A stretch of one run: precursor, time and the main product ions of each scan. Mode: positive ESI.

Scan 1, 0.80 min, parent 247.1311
<20%: [86.0968 89.0396 117.0332 124.1121 133.0277]
>20%: [135.0443 145.0287 163.0391]

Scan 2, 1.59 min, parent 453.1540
<20%: [113.0592 116.0158 116.0708 128.0143 136.0784 144.0114 154.0356 179.0485 188.0681 189.0342 202.0547 203.0486 269.0570 287.0685 305.0797 323.0894 369.1110 370.1490 417.1327]
>20%: [162.0215 213.1241 257.0586]

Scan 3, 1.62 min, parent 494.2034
<20%: [120.0807 145.0823 188.0691 200.1255 213.1257 218.1009 235.0870 260.1055]
>20%: [144.0807 217.0969]

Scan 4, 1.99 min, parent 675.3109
<20%: [159.0995 188.0702 215.0885 232.1165]
>20%: [158.0965 214.0867 231.1132]

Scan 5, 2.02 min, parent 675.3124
<20%: [159.1000 188.0708 215.0881 232.1168]
>20%: [158.0964 214.0863 231.1129]

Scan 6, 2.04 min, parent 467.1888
<20%: [115.0089 136.0808 158.0981 176.0545 188.0725 213.1164 214.0836 231.1149 245.1034 260.1021 265.1534 287.1293 294.1002 384.1570 389.1429 428.1884 449.1863]
>20%: [216.1116 234.1218 363.1656 467.1888]

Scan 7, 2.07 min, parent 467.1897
<20%: [177.0537 188.0743 205.1008 213.1238 217.1124 231.1146 265.1560 283.1078]
>20%: [216.1137 234.1219 363.1662 467.1893]

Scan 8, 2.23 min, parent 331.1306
<20%: [120.0794 150.0664 168.0689 170.0779 197.0724 213.0627 241.0971 287.1003 315.0960]
>20%: [105.0340 149.0608 169.0767 331.1303]

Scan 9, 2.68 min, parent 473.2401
<20%: [130.0645 157.0867 159.0987 168.0821 189.0740 201.1242 215.0900 232.1163]
>20%: [158.0966 188.0703 214.0872 231.1132]

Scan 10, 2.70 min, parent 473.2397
<20%: [130.0639 159.0996 168.0808 188.0714 213.1221 215.0906 232.1165 297.0966]
>20%: [158.0969 214.0866 231.1124]

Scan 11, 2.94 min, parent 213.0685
<20%: [140.0498 186.0733]
>20%: [167.0608 185.0711]

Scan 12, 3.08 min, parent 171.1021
<20%: [116.0535 142.0644 168.0674 169.0447]
>20%: [115.0532 169.0759]

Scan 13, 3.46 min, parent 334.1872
<20%: [107.0848 119.0746 120.0802 131.0542 133.0838 137.0614 145.0790 150.0624 177.0583 188.0833 190.1227 214.1310 289.1273 304.1806 316.1803]
>20%: [105.0332 132.0809 136.0628 149.0590 160.0881 178.0883 334.1854]

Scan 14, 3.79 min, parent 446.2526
<20%: [202.0564 219.1490 265.1580 277.0870 287.1191 291.0612 294.0856 307.0988 322.0859 325.1059 326.1136 382.7204 396.7182 397.2201]
>20%: [129.1032 137.0598 201.0548 290.0556 305.0817 306.0830 337.1074 338.1123]

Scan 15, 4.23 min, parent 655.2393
<20%: [131.0488 138.0640 145.1006 152.0403 163.0736 169.0504 176.0788 177.0540 202.1021 205.0880 273.0421 291.0540 295.0812 299.1969 313.0967 325.1457 343.1534 455.1337 555.3206]
>20%: [137.0608 151.0394 175.0751]

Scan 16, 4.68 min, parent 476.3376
<20%: [93.0713 96.0859 105.0725 125.1143 133.1046 135.1145 145.1057 157.0987 159.1156 187.1469 238.1383 239.1491 249.1090 251.1614 275.2050 299.2057 474.2735 474.3199]
>20%: [124.1117 142.1223 152.0564 476.3351]

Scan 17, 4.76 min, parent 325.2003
<20%: [105.0690 119.0867 122.0353 131.0892 133.1011 138.0632 139.0701 145.0989 147.0789 149.0956 153.0924 163.0705 175.0748 175.1123 185.1315 257.1100 281.0911 291.1919 305.1333 309.0856]
>20%: [137.0599 325.1985]

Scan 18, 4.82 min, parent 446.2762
<20%: [107.0878 111.0458 121.1020 136.0620 137.0627 139.1136 155.1081 162.0790 193.1247 211.1313 223.1371 291.1996 293.2137 426.2506 444.2603]
>20%: [446.2761]

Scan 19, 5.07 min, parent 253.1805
<20%: [91.0564 105.0691 131.0880 133.1010 145.1035 154.0667 155.0627 157.1017 182.0625 228.0838]
>20%: [181.0770 209.0702 227.0816]

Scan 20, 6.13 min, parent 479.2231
<20%: [138.0642 208.1015 226.1118 325.6819 329.1318 345.1587 363.1646 479.2256]
>20%: [137.0599 244.1228 325.1817 344.1546 362.1649]

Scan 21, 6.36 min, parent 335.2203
<20%: [81.0694 91.0558 93.0686 105.0361 105.0713 109.0616 119.0845 131.0861 133.0995 135.0803 147.0811 147.1170 149.0615 158.1045 161.0988 161.1349 165.0558 173.1350 194.1150]
>20%: [335.2196]

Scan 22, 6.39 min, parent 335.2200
<20%: [105.0354 105.0698 107.0882 131.0844 145.1004 149.0587 150.0638 161.0975 165.0567 166.0562 195.1024 247.0865 276.2354 294.2444]
>20%: [335.2204]

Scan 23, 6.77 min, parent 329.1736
<20%: [105.0350 133.1030 149.0591 275.2007 294.2135 295.2195]
>20%: [293.2104]

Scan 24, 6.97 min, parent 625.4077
<20%: [315.1931 332.1920 334.2074 477.9888 540.0053 623.4486]
>20%: [331.1881 333.2042 622.0294 623.0320]

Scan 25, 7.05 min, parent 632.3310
<20%: [93.0691 121.1021 133.1026 135.1187 149.0984 159.1173 275.1985 303.2218 316.1967 338.1104 345.2086 353.1962 359.1911 377.2047 507.2650 529.2463 579.4600]
>20%: [315.1939 337.1055 343.2227]

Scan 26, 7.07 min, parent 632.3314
<20%: [316.2000 317.1796 333.2031 336.1938 337.1810 341.2028 343.2249 371.2152 507.2666]
>20%: [315.1937 335.1900 337.1055 353.1997 354.2041]

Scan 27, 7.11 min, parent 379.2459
<20%: [105.0726 107.0871 137.0620 223.1311 333.2073 335.1883 336.1956 353.1985]
>20%: [379.2458]

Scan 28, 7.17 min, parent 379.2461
<20%: [137.0590 138.0624 333.2032 377.2307]
>20%: [379.2473]

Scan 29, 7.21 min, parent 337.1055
<20%: [138.0606 335.1903 337.1092]
>20%: [137.0604 151.0769]

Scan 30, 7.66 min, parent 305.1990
<20%: [135.1227 168.0571 170.1551 183.0805 211.0759 213.0585 227.0727 228.0773 241.0891 253.0819 272.1024]
>20%: [136.0517 137.0579 259.0985 271.0970]

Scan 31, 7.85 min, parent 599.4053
<20%: [241.0862 260.0992 272.0994 274.1120 442.2549]
>20%: [259.0962 271.0969 273.1146]

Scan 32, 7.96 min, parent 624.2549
<20%: [540.0061 545.2183 573.2144 605.2401 624.2521]
>20%: [622.0290]

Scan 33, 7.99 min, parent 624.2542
<20%: [540.0053 545.2183 605.2394]
>20%: [622.0287]

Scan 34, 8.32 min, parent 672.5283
>20%: [89.0605 117.0938 133.0852 169.1944 177.1120 213.2229 257.2488 575.5054 577.5195]

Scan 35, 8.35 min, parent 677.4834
<20%: [89.0597 551.5027]
>20%: [677.4839]

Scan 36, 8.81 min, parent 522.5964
<20%: [522.8373]
>20%: [522.5987]

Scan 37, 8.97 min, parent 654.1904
<20%: [337.1069 494.1497 496.1541 520.1314 521.1474 522.1439 539.2405 597.1679 654.1899]
>20%: [594.1681 595.1709 596.1681]

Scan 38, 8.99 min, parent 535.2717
<20%: [223.0654 224.0625 285.0066 299.0593 355.0714 435.2518 447.2102 448.2184 463.2853 506.2296 507.2747 508.2814 532.3569 533.3525]
>20%: [535.2703]

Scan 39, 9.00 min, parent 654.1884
<20%: [337.0987 494.1554 496.1530 520.1269 521.1396 522.1385 597.1746]
>20%: [594.1664 595.1702 596.1693]

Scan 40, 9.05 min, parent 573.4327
<20%: [293.2118 570.4179 571.3871]
>20%: [573.4343]

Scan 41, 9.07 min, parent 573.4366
<20%: [401.2728]
>20%: [573.4343]

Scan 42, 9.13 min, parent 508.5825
>20%: [508.5857]

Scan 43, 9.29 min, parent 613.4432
<20%: [489.3546 611.4167]
>20%: [613.4436]

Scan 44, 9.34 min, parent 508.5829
>20%: [508.5829]

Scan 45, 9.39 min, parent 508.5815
<20%: [256.2989]
>20%: [508.5827]

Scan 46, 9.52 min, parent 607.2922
<20%: [203.0527 461.2276 547.2715 548.2706 605.4151 605.4523 605.5476]
>20%: [607.2925]

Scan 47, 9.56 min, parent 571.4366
<20%: [568.4015 569.4075 569.4462]
>20%: [293.2107 571.4328]

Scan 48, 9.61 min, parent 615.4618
<20%: [133.1040 335.2225 613.4451]
>20%: [615.4606]

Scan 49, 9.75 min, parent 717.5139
<20%: [117.0921 137.1352 148.9981 175.1326 306.2812 389.2554 447.2938 448.2911 563.3788 564.3853 573.4838 577.4518 577.5168 589.5259 591.5412 595.4630 597.4843 601.5206 679.4720]
>20%: [575.5032 576.5056]

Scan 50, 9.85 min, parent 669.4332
<20%: [203.0566 263.2339 335.2212 573.4880 646.9304 647.4384]
>20%: [575.5034 667.4077 669.4304]

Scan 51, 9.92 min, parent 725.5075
<20%: [121.1032 167.0071 183.0413 263.2390 337.2728 341.3101 575.5040 576.5148 577.5101 578.5150 598.4900 625.5112 722.4803]
>20%: [148.9975 597.4825 599.5047 600.5063 601.5206 603.5372 604.5398 723.4924 725.5139]

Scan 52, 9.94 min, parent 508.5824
>20%: [508.5822]

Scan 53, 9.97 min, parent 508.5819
<20%: [256.2967]
>20%: [508.5834]

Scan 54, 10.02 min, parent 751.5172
<20%: [184.0710 201.0403 203.0529 463.2727 467.2511 471.2910 473.2862 571.4530 573.4622 603.5315 604.5378 622.4897 623.4894 626.5174 629.5423 630.5554 748.4945 748.8613 749.5072]
>20%: [148.9979 625.5209 751.5214]

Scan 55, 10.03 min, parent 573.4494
<20%: [107.0898 159.1169]
>20%: [573.4495]

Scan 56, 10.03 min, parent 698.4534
<20%: [123.1199 183.0427 239.2367 263.2391 313.2767 337.2701 516.4739 551.4996 552.5064 574.4916 597.4853 598.4910 599.5029 603.5329 695.4645]
>20%: [148.9971 262.2537 573.4885 575.5057 576.5063 577.5215 698.4495]

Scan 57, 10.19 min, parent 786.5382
<20%: [185.0748 601.5229 603.5333]
>20%: [184.0740 786.5384]

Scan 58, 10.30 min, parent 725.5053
<20%: [95.0861 167.0089 183.0415 263.2392 337.2749 341.3032 575.5065 576.4984 577.5236 578.5269 598.4920 600.5074 602.5172 722.4864]
>20%: [148.9976 597.4869 599.5002 601.5134 603.5350 604.5389 723.4913 725.5104]

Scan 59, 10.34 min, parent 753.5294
<20%: [183.0423 184.0731 201.0371 203.0528 204.0582 467.2552 473.2873 474.2928 573.4688 574.4675 575.4786 576.4844 603.5371 604.5372 626.5128 629.5555 630.5526 750.5137]
>20%: [148.9979 625.5168 751.5253 753.5283]

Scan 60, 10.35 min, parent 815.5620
<20%: [184.0739 186.1237 233.1713 273.1860 337.1062 389.2569 563.3813 603.5402 621.4264 629.5472 631.5619 633.5668 687.6171 688.6294 689.6318 753.5288 754.5305 755.5183 812.6025 813.5005 813.5389]
>20%: [815.5605]

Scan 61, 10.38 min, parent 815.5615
<20%: [117.0880 148.9993 157.1050 184.0733 186.1253 233.1734 389.2457 505.3305 563.3815 621.4308 629.4959 629.5512 631.5652 632.5671 671.5870 679.4688 686.6050 687.6389 688.6395 795.5441 813.6151]
>20%: [815.5590]

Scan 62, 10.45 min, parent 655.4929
<20%: [261.2243 319.2222 339.2951 375.2508 522.5973]
>20%: [655.4916]

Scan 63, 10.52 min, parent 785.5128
<20%: [87.0459 99.0824 109.1018 157.1253 185.0784 337.1662 341.3068 475.2896 533.3293 599.5056 601.5228 603.5347 604.5403 657.5755 664.6263 762.5179 765.4924 782.5571 783.5966]
>20%: [184.0744 785.5125]

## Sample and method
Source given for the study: food metagenome
Instrument: maXis
Preparation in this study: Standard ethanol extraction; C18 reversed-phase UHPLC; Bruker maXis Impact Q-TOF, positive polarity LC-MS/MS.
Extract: ethanol
Method: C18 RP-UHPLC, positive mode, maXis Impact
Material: grape
Data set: GFOP - Food - Plate12 fruit vegetable
Repository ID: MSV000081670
